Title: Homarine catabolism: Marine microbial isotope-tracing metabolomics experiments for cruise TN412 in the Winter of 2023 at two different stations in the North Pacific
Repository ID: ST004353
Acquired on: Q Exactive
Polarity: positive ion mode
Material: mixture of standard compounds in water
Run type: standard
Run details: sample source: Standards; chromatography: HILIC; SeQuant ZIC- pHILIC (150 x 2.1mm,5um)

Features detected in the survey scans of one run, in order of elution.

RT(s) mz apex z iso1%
1461 88.024 8.5e4 - -
1462 163.033 3.8e4 - -
1462 168.946 3.5e4 - -
1462 179.964 3.4e4 - -
1462 151.098 3.2e4 - -
1463 84.056 2.1e5 - -
1463 122.970 5.0e4 - -
1463 64.017 4.8e4 - -
1464 98.991 1.0e5 - -
1464 88.024 8.5e4 - -
1464 118.050 2.7e4 - -
1465 222.917 3.9e4 - -
1466 94.546 9.9e4 - -
1466 127.075 3.7e4 - -
1466 221.920 3.5e4 - -
1466 161.041 3.2e4 - -
1466 252.931 3.1e4 - -
1466 310.906 2.7e4 - -
1467 135.077 3.1e4 - -
1468 72.029 3.0e4 - -
1468 113.060 3.9e4 - -
1468 303.926 3.8e4 - -
1468 303.959 2.9e4 - -
1469 234.918 3.0e4 - -
1469 163.076 2.9e4 - -
1470 98.991 9.8e4 - -
1470 120.024 6.3e4 - -
1470 213.279 3.1e4 - -
1471 139.098 4.2e4 - -
1471 98.978 3.9e4 - -
1471 92.542 3.2e4 - -
1472 94.547 5.6e4 - -
1472 115.095 4.7e4 - -
1472 127.075 4.4e4 - -
1472 71.061 3.1e4 - -
1472 96.081 3.0e4 - -
1473 213.939 3.4e4 - -
1473 350.899 2.9e4 - -
1474 94.546 9.8e4 - -
1474 109.102 5.0e4 - -
